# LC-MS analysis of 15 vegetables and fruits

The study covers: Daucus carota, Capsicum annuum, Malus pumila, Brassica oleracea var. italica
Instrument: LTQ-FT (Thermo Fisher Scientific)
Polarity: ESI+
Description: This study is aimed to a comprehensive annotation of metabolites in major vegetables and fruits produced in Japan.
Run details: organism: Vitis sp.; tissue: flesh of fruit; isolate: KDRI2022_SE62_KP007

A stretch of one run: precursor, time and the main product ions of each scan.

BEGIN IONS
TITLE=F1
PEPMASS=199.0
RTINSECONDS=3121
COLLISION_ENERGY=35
82.7 100
96.9 99
158.0 76
106.9 54
80.9 54
68.9 50
92.9 47
120.9 43
94.9 39
181.1 38
END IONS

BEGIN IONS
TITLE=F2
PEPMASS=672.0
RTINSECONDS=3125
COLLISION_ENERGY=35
653.1 100
654.0 94
564.4 57
510.4 50
593.6 44
400.2 43
583.3 41
639.2 39
356.3 36
527.1 34
END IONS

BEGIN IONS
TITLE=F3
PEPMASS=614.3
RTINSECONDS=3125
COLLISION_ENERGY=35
596.5 100
595.7 97
452.4 91
575.8 51
201.4 45
285.9 37
308.8 36
455.2 35
442.5 35
579.1 34
END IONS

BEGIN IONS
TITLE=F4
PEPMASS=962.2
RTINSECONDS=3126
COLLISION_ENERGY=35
953.3 100
906.4 34
916.9 33
800.2 14
END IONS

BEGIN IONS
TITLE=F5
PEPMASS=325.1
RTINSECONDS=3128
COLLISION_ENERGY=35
268.2 100
269.1 22
288.8 5
307.1 4
212.0 4
END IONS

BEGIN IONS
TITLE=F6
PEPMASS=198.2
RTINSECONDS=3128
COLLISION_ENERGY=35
97.0 100
83.0 88
121.0 73
107.0 66
94.9 51
80.8 51
92.9 43
128.0 40
111.0 39
78.9 38
END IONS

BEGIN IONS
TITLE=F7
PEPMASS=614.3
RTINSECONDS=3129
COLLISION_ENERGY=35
596.2 100
602.2 85
517.7 61
584.9 48
254.1 39
547.8 35
536.2 31
508.7 30
555.7 29
582.5 28
END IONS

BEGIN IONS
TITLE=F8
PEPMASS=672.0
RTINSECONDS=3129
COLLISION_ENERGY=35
662.2 100
653.3 96
596.9 85
491.3 78
383.2 76
654.0 69
540.5 56
536.9 54
517.0 33
425.4 30
END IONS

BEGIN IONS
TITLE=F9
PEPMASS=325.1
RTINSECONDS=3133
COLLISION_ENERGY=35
268.1 100
269.1 24
288.9 5
212.1 4
307.1 3
END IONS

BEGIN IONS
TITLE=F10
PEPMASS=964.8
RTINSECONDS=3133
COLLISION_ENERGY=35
766.4 100
833.4 54
814.7 30
709.4 18
946.4 14
920.3 14
942.2 14
END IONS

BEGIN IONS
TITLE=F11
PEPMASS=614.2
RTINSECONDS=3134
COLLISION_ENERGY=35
454.3 100
371.1 85
587.2 72
595.5 69
573.1 65
596.2 64
333.3 61
394.6 46
307.2 42
415.2 37
END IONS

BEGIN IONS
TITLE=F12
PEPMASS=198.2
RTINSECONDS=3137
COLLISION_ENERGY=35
96.9 100
83.0 99
94.9 54
107.0 49
68.9 47
121.0 45
92.8 41
80.9 41
128.0 39
99.9 37
END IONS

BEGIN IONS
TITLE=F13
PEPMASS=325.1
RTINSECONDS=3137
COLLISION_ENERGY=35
268.2 100
269.2 19
288.8 5
212.1 3
307.2 2
END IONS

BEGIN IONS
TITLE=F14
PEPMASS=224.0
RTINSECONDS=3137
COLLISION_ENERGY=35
182.9 100
178.1 25
207.0 12
200.8 10
206.1 9
196.1 4
165.0 3
208.1 3
215.2 3
195.4 2
END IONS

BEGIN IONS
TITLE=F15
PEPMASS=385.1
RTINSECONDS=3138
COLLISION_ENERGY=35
367.0 100
294.9 67
325.0 46
276.9 37
349.0 34
259.0 18
366.3 9
307.0 9
265.0 8
375.6 6
END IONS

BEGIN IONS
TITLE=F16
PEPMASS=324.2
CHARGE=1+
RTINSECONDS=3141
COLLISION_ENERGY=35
268.2 100
212.0 3
END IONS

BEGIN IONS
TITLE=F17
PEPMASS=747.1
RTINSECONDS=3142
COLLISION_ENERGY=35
487.4 100
731.0 79
679.8 76
501.3 64
703.5 60
567.9 46
698.3 44
581.6 41
511.1 40
558.1 31
END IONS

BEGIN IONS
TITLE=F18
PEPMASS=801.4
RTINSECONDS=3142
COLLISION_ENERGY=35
621.0 100
375.2 86
585.5 41
670.7 40
639.2 34
461.2 31
604.3 29
782.8 27
639.9 19
765.3 16
END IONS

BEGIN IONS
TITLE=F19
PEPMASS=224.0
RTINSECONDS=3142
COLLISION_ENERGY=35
182.8 100
178.1 22
207.1 15
205.9 13
196.0 8
200.9 6
165.0 4
203.2 4
208.1 4
215.2 3
END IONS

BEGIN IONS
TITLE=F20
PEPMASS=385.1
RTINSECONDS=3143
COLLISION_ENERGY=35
367.0 100
295.0 55
325.1 53
349.1 44
276.9 35
259.0 11
307.0 10
264.9 7
267.3 5
327.1 5
END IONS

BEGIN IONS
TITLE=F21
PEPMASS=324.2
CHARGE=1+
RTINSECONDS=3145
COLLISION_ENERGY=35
268.1 100
212.1 3
END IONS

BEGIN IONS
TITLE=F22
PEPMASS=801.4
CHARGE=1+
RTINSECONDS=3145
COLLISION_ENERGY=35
745.2 100
534.3 85
477.4 80
710.4 64
717.0 62
603.4 60
783.6 58
782.7 57
639.6 57
571.2 55
END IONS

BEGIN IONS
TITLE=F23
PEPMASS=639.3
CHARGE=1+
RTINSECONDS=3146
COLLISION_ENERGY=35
603.3 100
621.6 73
585.4 65
459.3 52
477.2 49
495.3 39
613.2 26
411.3 25
285.1 25
355.2 23
END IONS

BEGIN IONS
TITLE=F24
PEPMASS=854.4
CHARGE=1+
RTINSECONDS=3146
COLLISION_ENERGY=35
459.2 100
795.1 54
725.4 50
443.6 43
398.2 39
819.3 36
459.8 33
621.2 31
745.8 25
477.2 25
END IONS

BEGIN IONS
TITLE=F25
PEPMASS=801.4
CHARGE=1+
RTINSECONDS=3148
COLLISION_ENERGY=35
684.2 100
716.4 85
783.5 75
639.3 70
735.1 69
621.4 66
533.1 58
355.3 54
285.5 52
780.0 50
END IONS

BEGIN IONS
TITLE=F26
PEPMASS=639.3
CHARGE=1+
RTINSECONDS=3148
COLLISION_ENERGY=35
621.4 100
477.4 34
603.4 34
495.4 27
459.3 27
585.2 21
620.5 19
355.4 14
540.0 11
622.3 11
END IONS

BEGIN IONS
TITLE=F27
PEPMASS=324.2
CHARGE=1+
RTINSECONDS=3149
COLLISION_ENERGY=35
268.2 100
212.0 3
END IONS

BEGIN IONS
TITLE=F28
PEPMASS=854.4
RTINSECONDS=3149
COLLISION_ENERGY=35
828.3 100
477.5 79
838.6 68
441.5 65
639.2 48
471.4 45
624.3 42
472.9 35
817.6 30
603.5 28
END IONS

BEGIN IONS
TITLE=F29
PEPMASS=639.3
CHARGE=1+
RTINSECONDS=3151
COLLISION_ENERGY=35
621.4 100
603.5 38
585.3 24
567.3 19
501.2 14
609.3 13
477.0 13
324.1 11
539.4 11
581.2 9
END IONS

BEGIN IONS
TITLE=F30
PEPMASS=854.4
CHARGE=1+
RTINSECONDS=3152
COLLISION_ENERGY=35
835.5 100
459.2 94
592.2 52
805.6 48
836.1 47
764.6 43
639.2 40
692.5 27
809.1 27
737.7 26
END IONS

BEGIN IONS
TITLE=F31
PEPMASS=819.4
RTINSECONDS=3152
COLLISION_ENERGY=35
747.8 100
763.1 74
780.5 66
744.9 45
790.2 36
696.6 33
571.2 32
773.4 24
589.0 21
800.8 19
END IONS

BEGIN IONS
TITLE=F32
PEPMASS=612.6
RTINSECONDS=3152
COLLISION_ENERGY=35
595.3 100
568.2 59
566.0 56
450.1 39
321.1 32
524.6 31
556.1 31
381.1 29
480.5 28
593.1 27
END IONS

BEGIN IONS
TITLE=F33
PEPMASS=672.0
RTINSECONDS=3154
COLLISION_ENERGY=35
664.0 100
636.3 71
653.1 64
629.7 60
625.8 52
596.3 43
580.3 41
587.7 39
479.4 39
654.3 32
END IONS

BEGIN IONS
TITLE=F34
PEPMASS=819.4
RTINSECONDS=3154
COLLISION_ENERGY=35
737.2 100
595.1 52
329.3 48
800.4 39
810.1 38
783.3 37
787.5 27
639.5 23
686.9 20
688.5 20
END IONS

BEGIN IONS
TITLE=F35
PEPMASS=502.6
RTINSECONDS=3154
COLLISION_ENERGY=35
493.2 100
484.3 78
485.2 67
456.1 52
444.5 41
209.3 35
442.2 32
294.1 27
470.6 27
259.5 23
END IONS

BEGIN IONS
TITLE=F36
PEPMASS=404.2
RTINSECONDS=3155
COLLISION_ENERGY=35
242.1 100
END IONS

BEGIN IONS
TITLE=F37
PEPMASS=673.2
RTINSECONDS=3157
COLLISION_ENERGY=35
478.0 100
652.8 94
654.6 88
655.3 87
555.3 76
291.0 75
367.6 65
627.4 64
568.1 53
501.5 45
END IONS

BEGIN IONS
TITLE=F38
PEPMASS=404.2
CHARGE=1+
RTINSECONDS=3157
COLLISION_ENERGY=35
242.1 100
END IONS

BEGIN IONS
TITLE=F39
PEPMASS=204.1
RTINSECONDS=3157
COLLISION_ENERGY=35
168.0 100
113.9 74
144.0 48
186.0 47
126.0 46
138.0 31
156.0 27
95.9 24
149.9 9
83.9 7
END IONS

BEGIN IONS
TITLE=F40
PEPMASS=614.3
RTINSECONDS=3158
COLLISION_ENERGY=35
564.7 100
598.8 75
605.5 58
588.7 53
529.4 40
307.8 39
424.1 36
502.9 35
582.1 35
468.4 32
END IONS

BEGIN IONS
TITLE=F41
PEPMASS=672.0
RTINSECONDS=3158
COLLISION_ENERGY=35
575.2 100
644.7 83
654.4 57
649.8 54
630.3 46
653.4 33
292.5 31
548.7 28
505.1 28
659.2 27
END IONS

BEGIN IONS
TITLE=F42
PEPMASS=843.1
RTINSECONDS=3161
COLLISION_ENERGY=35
464.2 100
741.3 93
623.4 83
824.9 56
681.5 52
823.3 52
673.2 42
738.7 39
807.7 38
470.4 38
END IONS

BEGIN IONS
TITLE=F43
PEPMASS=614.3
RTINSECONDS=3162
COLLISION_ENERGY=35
596.3 100
567.6 25
566.2 22
444.0 21
604.6 21
589.1 20
577.7 18
576.0 16
385.0 15
597.0 14
END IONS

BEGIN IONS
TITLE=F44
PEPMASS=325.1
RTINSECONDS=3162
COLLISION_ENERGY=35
268.1 100
269.2 23
288.9 5
212.0 3
307.3 3
END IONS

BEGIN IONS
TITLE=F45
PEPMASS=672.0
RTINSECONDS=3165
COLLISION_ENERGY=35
573.4 100
653.3 78
457.3 55
581.3 52
596.5 52
639.1 51
595.0 47
429.3 42
654.0 36
444.2 36
END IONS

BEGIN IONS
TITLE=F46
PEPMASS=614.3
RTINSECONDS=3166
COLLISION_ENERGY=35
596.3 100
565.0 78
560.1 71
591.7 65
515.5 59
524.2 58
555.4 51
517.9 50
327.2 50
381.0 46
END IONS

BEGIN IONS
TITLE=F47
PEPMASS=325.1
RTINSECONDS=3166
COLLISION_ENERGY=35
268.1 100
269.2 21
288.8 5
307.2 4
212.0 2
END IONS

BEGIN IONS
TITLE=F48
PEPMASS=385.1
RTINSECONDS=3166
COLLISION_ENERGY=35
367.0 100
294.9 54
325.0 49
349.1 25
277.0 20
307.0 9
343.9 7
259.0 7
311.2 5
265.1 5
END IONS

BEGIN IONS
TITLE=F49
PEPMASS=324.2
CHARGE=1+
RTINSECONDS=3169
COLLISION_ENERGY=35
268.1 100
212.1 3
END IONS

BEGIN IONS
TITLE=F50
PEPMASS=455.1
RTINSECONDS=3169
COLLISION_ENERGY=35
361.1 100
349.1 34
348.2 7
345.2 3
347.1 3
251.1 2
343.2 2
END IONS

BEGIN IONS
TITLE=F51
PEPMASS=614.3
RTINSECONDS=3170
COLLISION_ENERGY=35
596.1 100
584.1 99
455.3 71
597.2 54
540.6 39
470.4 32
512.2 28
307.6 27
308.5 23
525.3 21
END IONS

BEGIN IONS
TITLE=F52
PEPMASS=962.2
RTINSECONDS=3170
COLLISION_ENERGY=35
861.9 100
806.5 34
890.9 29
935.3 28
944.3 23
766.1 13
END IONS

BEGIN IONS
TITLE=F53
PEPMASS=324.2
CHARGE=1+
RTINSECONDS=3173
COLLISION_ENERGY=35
268.2 100
212.0 4
END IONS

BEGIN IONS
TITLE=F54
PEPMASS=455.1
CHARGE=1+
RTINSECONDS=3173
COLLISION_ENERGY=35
361.1 100
349.2 32
348.2 5
347.4 4
437.1 3
345.2 3
251.1 3
215.1 2
331.3 2
END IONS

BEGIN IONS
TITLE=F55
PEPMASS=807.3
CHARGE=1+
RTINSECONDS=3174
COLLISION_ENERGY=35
775.5 100
645.3 87
613.3 51
774.9 45
644.4 22
684.2 18
685.4 16
522.3 13
652.3 9
523.3 8
END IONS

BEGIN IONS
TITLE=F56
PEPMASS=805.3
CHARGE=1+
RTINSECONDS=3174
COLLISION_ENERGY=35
643.3 100
522.3 91
684.3 80
773.4 47
611.1 14
737.3 11
652.3 7
772.8 5
520.3 4
683.5 3
END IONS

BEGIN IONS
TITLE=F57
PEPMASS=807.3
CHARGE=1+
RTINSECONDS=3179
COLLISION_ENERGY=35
775.3 100
613.2 30
645.3 25
684.2 8
652.3 4
644.4 3
END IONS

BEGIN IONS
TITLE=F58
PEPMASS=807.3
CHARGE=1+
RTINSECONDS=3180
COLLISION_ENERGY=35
775.3 100
776.4 38
613.3 26
645.3 25
614.3 9
684.3 8
646.3 6
652.3 4
685.3 2
END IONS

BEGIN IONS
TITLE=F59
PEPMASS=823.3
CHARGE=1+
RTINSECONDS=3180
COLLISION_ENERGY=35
661.2 100
791.3 50
805.2 27
629.1 26
643.7 23
526.3 19
773.1 15
538.3 14
762.6 11
700.5 7
END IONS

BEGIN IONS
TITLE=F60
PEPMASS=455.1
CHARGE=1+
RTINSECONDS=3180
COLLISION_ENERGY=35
361.1 100
349.2 29
348.1 6
347.2 4
215.1 3
360.2 3
345.3 3
END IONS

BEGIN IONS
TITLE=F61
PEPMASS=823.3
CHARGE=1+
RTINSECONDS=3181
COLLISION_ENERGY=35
661.2 100
662.2 76
806.4 48
805.4 42
630.5 33
791.1 32
684.7 17
684.1 15
773.6 15
800.9 14
END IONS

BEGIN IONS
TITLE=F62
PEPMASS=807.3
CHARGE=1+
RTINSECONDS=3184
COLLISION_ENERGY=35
775.3 100
613.2 28
645.3 16
684.3 5
652.3 4
END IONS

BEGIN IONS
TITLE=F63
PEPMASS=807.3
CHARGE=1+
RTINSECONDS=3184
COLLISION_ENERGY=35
775.3 100
776.3 29
613.3 24
645.3 18
614.4 7
684.3 5
646.4 4
652.3 3
END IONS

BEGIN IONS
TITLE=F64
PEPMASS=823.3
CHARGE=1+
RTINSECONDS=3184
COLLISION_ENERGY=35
661.2 100
629.3 35
791.5 23
804.7 16
773.3 10
805.5 8
643.2 7
526.2 5
464.1 5
538.1 4
END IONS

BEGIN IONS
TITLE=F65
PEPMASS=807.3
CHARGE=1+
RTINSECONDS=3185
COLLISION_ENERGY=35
776.3 100
777.3 53
614.3 26
646.3 19
775.7 9
615.4 8
613.3 7
645.4 5
653.3 5
685.3 5
END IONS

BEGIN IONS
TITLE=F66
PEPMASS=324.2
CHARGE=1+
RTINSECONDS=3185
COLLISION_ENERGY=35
268.1 100
212.1 4
END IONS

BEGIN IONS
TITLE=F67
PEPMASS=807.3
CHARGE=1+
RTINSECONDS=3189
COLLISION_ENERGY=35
775.3 100
776.3 63
613.2 26
645.3 18
614.2 14
646.3 8
684.2 5
652.3 4
685.4 3
757.3 2
END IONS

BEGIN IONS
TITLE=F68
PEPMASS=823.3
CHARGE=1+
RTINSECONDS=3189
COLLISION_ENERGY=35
661.3 100
805.0 31
790.8 29
629.2 25
538.5 17
795.3 10
508.0 8
805.7 7
643.4 7
737.8 7
END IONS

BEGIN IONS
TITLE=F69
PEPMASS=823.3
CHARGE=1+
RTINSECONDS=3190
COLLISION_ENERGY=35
661.2 100
791.4 40
630.4 32
806.2 24
526.3 16
782.8 14
670.5 13
527.5 12
662.3 11
804.9 11
END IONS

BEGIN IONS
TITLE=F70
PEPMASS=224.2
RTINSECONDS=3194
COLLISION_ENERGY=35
207.0 100
182.9 29
178.1 10
206.2 6
196.0 4
208.0 3
200.7 2
END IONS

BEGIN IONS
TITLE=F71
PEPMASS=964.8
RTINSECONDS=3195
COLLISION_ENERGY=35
920.7 100
602.3 62
END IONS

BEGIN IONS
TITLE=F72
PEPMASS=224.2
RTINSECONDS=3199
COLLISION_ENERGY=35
207.0 100
182.9 44
178.0 10
196.1 4
200.8 3
END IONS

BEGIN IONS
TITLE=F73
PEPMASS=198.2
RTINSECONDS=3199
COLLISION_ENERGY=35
96.8 100
180.0 87
82.9 81
81.0 60
121.0 51
68.8 48
106.9 48
92.9 44
94.9 44
99.9 39
END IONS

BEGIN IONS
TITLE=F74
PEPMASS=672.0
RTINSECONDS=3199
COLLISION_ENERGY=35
654.0 100
573.1 77
463.1 71
581.6 53
653.3 47
634.7 42
339.0 37
605.4 36
646.8 36
523.1 33
END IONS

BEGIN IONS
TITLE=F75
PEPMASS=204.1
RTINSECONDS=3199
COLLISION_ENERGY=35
168.0 100
114.0 78
186.0 58
125.9 51
143.9 46
138.0 39
95.9 28
156.0 27
162.1 7
150.0 6
END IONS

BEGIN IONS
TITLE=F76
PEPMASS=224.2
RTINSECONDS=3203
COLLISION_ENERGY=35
207.1 100
182.8 66
178.0 12
200.8 5
206.2 5
196.1 4
208.1 2
END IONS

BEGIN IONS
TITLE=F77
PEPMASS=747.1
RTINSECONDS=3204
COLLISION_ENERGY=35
728.3 100
615.0 49
656.6 35
680.8 31
729.0 27
747.0 26
700.8 24
597.6 21
624.4 20
565.3 19
END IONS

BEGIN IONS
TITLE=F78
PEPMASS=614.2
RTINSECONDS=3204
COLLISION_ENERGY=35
486.6 100
595.6 93
588.5 89
587.1 86
597.0 86
577.3 83
290.4 81
550.9 79
567.8 73
555.4 67
END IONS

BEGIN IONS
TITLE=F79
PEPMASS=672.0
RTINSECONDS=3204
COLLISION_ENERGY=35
581.5 100
654.1 86
515.1 52
653.1 50
449.2 46
396.1 45
626.3 41
628.2 38
639.7 32
504.3 30
END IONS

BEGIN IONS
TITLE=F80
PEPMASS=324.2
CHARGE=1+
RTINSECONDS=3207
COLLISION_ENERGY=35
268.2 100
212.1 4
END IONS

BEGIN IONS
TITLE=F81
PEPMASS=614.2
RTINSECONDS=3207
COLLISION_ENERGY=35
525.4 100
567.7 88
593.4 65
482.6 59
597.3 57
591.6 52
434.6 44
545.9 39
554.3 36
351.8 35
END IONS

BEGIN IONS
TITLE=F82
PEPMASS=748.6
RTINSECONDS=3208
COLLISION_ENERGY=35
734.8 100
660.6 59
434.9 55
406.3 45
612.4 44
690.9 41
586.4 38
730.5 37
717.6 30
712.3 23
END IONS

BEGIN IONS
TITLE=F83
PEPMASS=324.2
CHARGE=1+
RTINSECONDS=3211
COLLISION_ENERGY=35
268.2 100
212.1 3
END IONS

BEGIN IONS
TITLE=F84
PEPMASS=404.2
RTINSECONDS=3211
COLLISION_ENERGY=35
242.1 100
END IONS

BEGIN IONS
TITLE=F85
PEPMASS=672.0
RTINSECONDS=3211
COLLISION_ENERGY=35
651.8 100
653.3 79
626.6 55
654.1 54
421.0 42
538.0 37
335.4 30
641.4 27
523.3 25
453.1 25
END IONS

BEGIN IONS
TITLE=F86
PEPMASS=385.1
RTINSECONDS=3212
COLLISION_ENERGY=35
367.0 100
295.0 62
325.0 46
277.0 36
349.0 31
259.0 10
327.3 8
376.4 7
307.1 7
265.1 6
END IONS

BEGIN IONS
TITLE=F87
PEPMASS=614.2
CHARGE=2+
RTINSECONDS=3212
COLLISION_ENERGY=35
596.6 100
555.5 73
605.2 63
446.9 52
593.5 42
476.2 34
573.5 29
484.3 18
495.2 18
415.1 17
END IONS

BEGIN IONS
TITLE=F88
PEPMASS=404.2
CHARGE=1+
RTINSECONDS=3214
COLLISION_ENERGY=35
242.1 100
END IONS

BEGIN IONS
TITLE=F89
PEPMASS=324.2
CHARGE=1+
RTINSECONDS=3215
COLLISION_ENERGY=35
268.1 100
212.0 3
END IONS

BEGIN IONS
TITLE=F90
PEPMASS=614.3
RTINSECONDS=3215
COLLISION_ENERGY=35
523.6 100
564.3 94
595.6 91
596.5 83
514.3 77
305.7 75
376.6 65
196.0 65
380.9 50
429.7 50
END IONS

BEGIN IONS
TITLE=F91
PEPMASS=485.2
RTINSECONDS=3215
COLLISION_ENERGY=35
317.2 100
467.4 15
391.0 7
361.3 3
473.5 2
441.4 2
END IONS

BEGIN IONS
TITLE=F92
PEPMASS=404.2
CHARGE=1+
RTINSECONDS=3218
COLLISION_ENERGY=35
242.1 100
END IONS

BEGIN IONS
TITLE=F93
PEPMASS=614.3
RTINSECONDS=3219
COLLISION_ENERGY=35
515.7 100
611.6 91
577.8 87
567.6 80
434.1 71
572.0 62
597.0 61
460.2 46
614.5 46
518.3 45
END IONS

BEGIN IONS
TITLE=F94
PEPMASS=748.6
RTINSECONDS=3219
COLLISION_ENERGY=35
730.3 100
568.4 13
585.9 11
658.3 9
668.7 6
410.6 5
712.5 4
436.0 3
327.4 3
676.8 2
END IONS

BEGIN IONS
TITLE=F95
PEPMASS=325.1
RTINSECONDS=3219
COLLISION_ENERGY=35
268.1 100
269.2 21
288.8 5
307.2 4
212.0 3
END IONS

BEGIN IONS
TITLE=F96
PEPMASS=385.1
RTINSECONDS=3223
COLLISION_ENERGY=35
367.1 100
295.0 79
325.0 72
349.0 36
366.4 34
277.0 34
307.0 10
265.0 9
259.0 8
294.4 8
END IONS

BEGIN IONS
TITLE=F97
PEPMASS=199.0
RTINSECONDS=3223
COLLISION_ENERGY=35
82.9 100
97.0 81
94.9 46
107.0 44
92.9 44
120.9 43
80.9 42
181.1 41
68.9 37
158.0 37
END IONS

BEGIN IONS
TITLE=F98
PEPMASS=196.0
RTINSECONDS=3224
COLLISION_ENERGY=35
154.9 100
138.9 80
137.9 43
178.0 36
168.1 24
150.0 21
178.9 14
175.3 11
166.0 10
151.9 6
END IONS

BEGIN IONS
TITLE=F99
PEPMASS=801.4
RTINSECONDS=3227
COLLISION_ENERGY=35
677.4 100
746.1 88
783.5 87
756.2 51
291.1 51
443.3 35
711.4 34
765.1 31
629.4 25
784.1 24
END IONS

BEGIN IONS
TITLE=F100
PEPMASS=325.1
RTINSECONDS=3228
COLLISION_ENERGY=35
268.1 100
269.2 20
288.8 5
212.1 3
307.2 3
END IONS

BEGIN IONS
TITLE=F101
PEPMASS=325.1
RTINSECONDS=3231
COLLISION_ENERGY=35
268.1 100
269.1 21
289.1 4
212.1 3
307.2 3
END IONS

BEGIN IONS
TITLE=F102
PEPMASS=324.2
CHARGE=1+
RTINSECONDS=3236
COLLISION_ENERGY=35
268.1 100
212.1 3
306.1 2
END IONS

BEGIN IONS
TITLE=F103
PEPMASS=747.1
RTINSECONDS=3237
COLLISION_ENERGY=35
435.2 100
563.0 82
584.8 81
711.1 69
724.9 66
729.7 63
355.4 59
648.4 48
585.4 38
729.1 31
END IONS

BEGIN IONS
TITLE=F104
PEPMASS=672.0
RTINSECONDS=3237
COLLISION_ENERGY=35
653.3 100
627.9 72
652.0 65
563.9 48
539.2 42
640.3 39
612.1 36
264.8 36
536.3 30
654.9 24
END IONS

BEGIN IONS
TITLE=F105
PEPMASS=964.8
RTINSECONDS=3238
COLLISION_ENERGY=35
941.4 100
637.4 92
902.4 14
949.2 13
814.7 12
END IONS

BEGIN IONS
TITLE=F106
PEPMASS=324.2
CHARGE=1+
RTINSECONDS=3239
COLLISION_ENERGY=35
268.2 100
212.1 2
END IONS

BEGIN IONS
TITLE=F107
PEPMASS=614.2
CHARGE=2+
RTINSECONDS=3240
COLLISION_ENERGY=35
566.0 100
433.9 100
403.6 82
595.5 51
578.0 49
584.0 43
973.5 41
256.5 41
569.4 38
582.2 37
END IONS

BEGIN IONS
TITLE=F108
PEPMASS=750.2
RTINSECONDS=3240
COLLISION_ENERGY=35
750.0 100
731.3 97
656.9 59
569.2 43
692.3 33
661.3 24
641.9 24
439.4 22
733.2 21
700.5 18
END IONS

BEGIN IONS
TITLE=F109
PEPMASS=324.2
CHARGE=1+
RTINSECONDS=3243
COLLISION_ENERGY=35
268.1 100
212.0 3
END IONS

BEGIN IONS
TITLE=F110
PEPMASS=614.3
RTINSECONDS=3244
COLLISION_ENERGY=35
596.1 100
560.1 91
596.8 84
582.6 75
609.9 72
524.4 62
560.8 61
605.3 56
568.1 50
526.4 41
END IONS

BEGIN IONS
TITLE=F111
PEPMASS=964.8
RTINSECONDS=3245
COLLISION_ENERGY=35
439.1 100
END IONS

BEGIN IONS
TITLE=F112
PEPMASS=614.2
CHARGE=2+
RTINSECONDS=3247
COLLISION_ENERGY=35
595.2 100
548.0 59
306.6 48
850.6 44
469.4 43
433.3 39
498.1 39
439.4 38
593.3 37
449.3 35
END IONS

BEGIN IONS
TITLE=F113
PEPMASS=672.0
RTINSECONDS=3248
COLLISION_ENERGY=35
663.4 100
518.9 81
653.5 79
639.4 78
654.5 69
614.3 67
353.2 57
625.3 45
425.7 43
546.8 42
END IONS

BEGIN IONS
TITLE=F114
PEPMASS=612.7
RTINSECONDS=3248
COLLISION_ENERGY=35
595.3 100
573.4 98
555.3 76
594.3 58
589.6 53
467.6 52
397.6 51
357.1 46
410.0 42
240.7 40
END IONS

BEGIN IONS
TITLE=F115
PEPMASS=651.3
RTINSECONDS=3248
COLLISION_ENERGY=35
619.3 100
436.4 13
480.1 9
494.3 6
601.2 5
575.2 2
611.3 2
633.0 2
END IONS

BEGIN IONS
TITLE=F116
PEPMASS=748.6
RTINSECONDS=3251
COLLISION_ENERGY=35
730.3 100
568.2 43
712.0 21
674.7 20
391.4 20
716.8 16
678.6 16
586.7 14
646.5 13
526.4 12
END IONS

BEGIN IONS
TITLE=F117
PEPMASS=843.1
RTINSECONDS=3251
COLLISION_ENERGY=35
812.6 100
810.4 69
467.0 52
665.3 41
465.5 29
498.3 26
476.3 23
377.4 21
681.3 11
END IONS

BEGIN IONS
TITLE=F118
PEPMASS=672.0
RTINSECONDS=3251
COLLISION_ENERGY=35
653.8 100
669.7 77
439.2 52
588.2 44
621.3 38
639.6 35
625.3 30
618.9 29
492.3 26
523.4 26
END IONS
